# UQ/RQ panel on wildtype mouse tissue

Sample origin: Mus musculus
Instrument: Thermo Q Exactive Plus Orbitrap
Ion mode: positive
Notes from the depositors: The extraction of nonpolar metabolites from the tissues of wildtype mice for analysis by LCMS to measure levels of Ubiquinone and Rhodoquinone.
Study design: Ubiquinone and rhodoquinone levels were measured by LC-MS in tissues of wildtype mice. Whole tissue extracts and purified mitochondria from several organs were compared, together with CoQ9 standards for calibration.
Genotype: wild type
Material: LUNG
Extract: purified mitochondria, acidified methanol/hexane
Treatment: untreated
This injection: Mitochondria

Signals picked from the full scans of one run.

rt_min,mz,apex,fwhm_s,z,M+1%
0.47,836.556,8.4e4,5,1,50
0.47,900.743,1.1e5,3,1,59
0.47,752.552,6.3e4,4,-,-
0.48,792.560,1.3e5,6,1,44
0.48,844.692,6.5e4,4,-,-
0.48,776.559,6.7e4,4,1,54
0.66,750.544,1.1e5,45,-,-
0.66,788.633,6.5e4,40,-,-
0.66,724.529,8.5e4,33,-,-
0.73,628.541,7.9e4,47,1,41
0.73,904.591,1.2e5,120,1,60
0.74,627.536,1.7e5,205,-,-
0.89,751.516,2.4e5,1,1,71
0.89,796.564,6.6e4,1,1,49
0.89,768.540,7.5e5,1,1,48
0.89,773.494,1.6e5,2,1,45
0.92,708.493,8.9e4,2,1,43
0.94,664.462,1.3e5,3,1,41
0.97,620.438,1.3e5,2,1,36
1.02,644.496,8.1e4,4,1,38
1.05,600.469,9.3e4,3,1,47
1.16,658.511,9.9e4,3,1,39
1.21,614.485,1.7e5,3,1,37
1.30,793.560,7.0e4,77,-,-
1.32,792.558,1.5e5,89,-,-
1.41,628.514,8.8e4,2,-,-
1.57,718.539,8.3e4,85,-,-
1.94,768.555,2.4e5,85,-,-
1.96,769.558,1.2e5,74,-,-
1.96,615.469,1.0e5,3,-,-
2.18,844.687,7.4e4,8,-,-
2.18,789.629,6.9e4,7,-,-
2.19,836.605,9.1e4,6,-,-
2.19,644.485,1.1e5,4,1,48
2.20,667.500,3.6e5,4,1,46
2.20,856.583,1.9e5,4,1,54
2.20,834.602,3.9e5,7,1,53
2.20,810.600,2.0e5,6,-,-
2.20,808.584,1.5e5,4,1,44
2.20,782.568,1.5e5,4,1,48
2.20,756.552,1.2e5,4,1,44
2.20,784.584,9.5e4,5,-,-
2.20,603.458,7.7e4,3,1,40
2.20,832.584,7.1e4,4,1,51
2.20,806.571,7.2e4,6,1,49
2.21,788.623,1.6e5,7,-,-
2.21,758.570,1.1e5,7,-,-
2.21,811.602,9.8e4,6,-,-
2.59,835.604,2.2e5,12,-,-
2.59,836.623,1.0e5,3,-,-
2.59,758.570,1.1e5,12,-,-
2.59,787.599,1.1e5,12,-,-
2.59,788.623,1.5e5,26,-,-
2.60,834.602,4.0e5,12,-,-
2.60,901.746,6.5e4,12,-,-
2.62,857.585,7.2e4,7,-,-
2.63,856.581,1.3e5,8,-,-
2.63,619.500,6.5e5,6,-,-
2.64,808.584,1.1e5,9,-,-
2.64,620.506,2.7e5,6,1,23
2.65,782.568,1.2e5,9,-,-
2.65,756.553,8.8e4,7,-,-
2.67,844.686,8.6e4,12,-,-
2.67,789.628,7.4e4,11,-,-
2.68,786.602,2.3e5,26,-,-
2.68,900.743,1.0e5,12,-,-
2.69,836.623,9.1e4,3,-,-
2.69,836.602,7.9e4,2,-,-
2.83,836.623,8.9e4,1,-,-
2.85,810.599,2.4e5,10,-,-
2.85,836.609,7.9e4,2,-,-
2.86,784.584,1.3e5,8,-,-
2.87,672.535,3.1e5,7,-,-
2.87,782.568,2.5e5,7,-,-
2.87,808.584,2.1e5,7,1,47
2.87,756.552,2.0e5,6,1,43
2.87,811.602,1.2e5,10,-,-
2.87,780.553,1.0e5,6,-,-
2.87,922.725,9.4e4,6,-,-
2.87,858.593,8.1e4,6,-,-
2.87,630.502,1.0e5,7,-,-
2.88,866.665,8.0e4,7,-,-
2.88,671.532,6.5e5,7,-,-
2.88,856.583,3.1e5,6,1,54
2.88,832.584,1.2e5,6,-,-
2.88,648.516,1.1e5,7,-,-
2.88,673.539,7.9e4,7,-,-
2.90,783.571,1.1e5,7,-,-
2.90,806.571,7.3e4,11,-,-
2.92,836.607,8.2e4,5,-,-
3.88,791.561,9.5e4,209,-,-
3.91,675.567,1.2e5,4,1,42
3.92,734.571,5.1e5,8,1,45
3.92,762.606,2.4e5,8,1,43
3.92,782.568,2.3e5,4,1,45
3.92,856.582,2.0e5,4,1,55
3.92,808.584,1.8e5,4,1,46
3.92,756.553,1.8e5,4,1,43
3.92,870.700,1.3e5,8,1,58
3.92,815.704,1.2e5,10,1,52
3.92,922.726,9.5e4,4,1,57
3.92,866.667,7.9e4,6,1,54
3.92,892.680,6.5e4,7,1,61
3.93,834.602,9.3e5,8,1,55
3.93,760.586,6.1e5,8,1,46
3.93,810.601,4.8e5,8,1,51
3.93,786.602,4.8e5,8,1,48
3.93,788.620,3.8e5,8,1,47
3.93,900.743,3.5e5,9,1,58
3.93,836.622,2.3e5,7,1,29
3.93,844.684,2.2e5,9,1,59
3.93,758.571,2.0e5,8,1,47
3.93,928.774,1.9e5,9,1,54
3.93,806.571,1.5e5,8,1,52
3.93,784.586,1.5e5,8,1,39
3.93,926.759,1.3e5,9,1,66
3.93,780.559,1.3e5,7,1,43
3.93,832.584,1.0e5,4,1,58
3.93,812.623,1.0e5,6,-,-
3.93,886.763,8.3e4,8,1,46
3.93,954.790,8.0e4,8,1,61
3.93,874.736,7.7e4,8,1,55
3.95,605.550,6.4e4,207,-,-
3.97,790.556,1.8e5,209,-,-
3.97,702.544,1.5e5,17,1,44
3.97,794.579,8.0e4,28,-,-
3.97,754.570,6.5e4,15,-,-
3.98,752.560,3.0e5,15,-,-
3.98,744.560,1.0e5,18,1,51
3.99,776.562,1.5e5,17,1,53
4.00,778.575,1.4e5,14,-,-
4.00,724.527,1.0e5,15,-,-
4.02,753.564,1.4e5,15,-,-
4.03,840.539,1.0e5,10,-,-
4.03,770.571,7.4e4,15,-,-
4.03,779.582,7.4e4,12,-,-
4.03,728.564,7.3e4,12,-,-
4.06,750.543,7.4e4,17,-,-
4.08,722.510,1.1e5,18,1,48
4.08,766.531,7.2e4,22,-,-
4.09,628.196,1.7e6,2,1,57
4.09,678.482,1.2e5,20,1,40
4.09,600.473,7.6e4,17,-,-
4.09,635.465,7.1e4,6,-,-
4.10,812.502,2.7e5,10,1,59
4.11,634.454,1.1e5,15,-,-
4.11,817.463,9.7e4,18,1,49
4.12,648.389,7.7e5,3,1,44
4.12,676.418,2.6e5,3,-,-
4.12,716.551,9.4e4,17,1,50
4.12,644.501,9.2e4,32,1,50
4.13,906.556,8.3e4,9,1,59
4.13,610.624,6.8e4,10,1,45
4.16,628.501,1.5e5,14,-,-
4.16,708.493,1.4e5,23,-,-
4.16,672.525,1.4e5,16,1,47
4.16,871.543,1.3e5,2,-,-
4.16,688.519,8.9e4,15,-,-
4.16,780.579,7.2e4,11,-,-
4.16,649.381,6.5e4,4,-,-
4.17,631.363,2.3e5,7,1,43
4.17,934.567,1.2e5,6,1,61
4.17,856.519,9.5e4,10,1,70
4.17,744.584,6.9e4,11,1,55
4.19,606.472,7.1e4,10,-,-
4.20,653.342,8.3e4,4,-,-
4.20,700.552,7.8e4,22,1,49
4.20,751.572,7.1e4,10,2,74
4.22,619.458,9.9e4,12,-,-
4.22,678.003,7.7e4,12,-,-
4.22,612.503,7.5e4,15,-,-
4.23,660.425,1.4e6,4,-,-
4.23,637.348,2.3e5,2,1,41
4.23,680.478,1.7e5,15,1,48
4.23,735.551,1.1e5,12,2,73
4.23,648.481,1.1e5,12,2,60
4.23,764.563,1.0e5,13,2,73
4.23,793.584,8.4e4,14,-,-
4.24,632.395,3.3e6,2,1,44
4.24,615.369,2.3e6,2,1,43
4.24,702.215,2.0e6,2,1,67
4.24,607.391,7.0e5,2,-,-
4.24,662.008,2.1e5,10,-,-
4.24,706.523,1.3e5,12,2,67
4.24,653.454,8.3e4,2,-,-
4.25,603.966,1.1e5,14,2,63
4.26,685.394,2.1e5,28,1,38
4.26,729.419,1.6e5,18,-,-
4.26,623.385,1.2e5,2,-,-
4.27,690.528,3.0e5,10,1,43
4.27,632.484,2.4e5,12,2,63
4.27,603.456,1.8e5,12,-,-
4.27,962.632,1.7e5,6,1,67
4.27,601.480,6.6e4,11,-,-
4.28,661.511,2.7e5,10,1,48
4.28,822.606,6.9e4,14,1,48
4.28,600.468,6.6e4,6,-,-
4.29,656.511,1.5e5,6,-,-
4.30,786.473,2.2e5,2,1,64
4.30,638.464,1.0e5,4,-,-
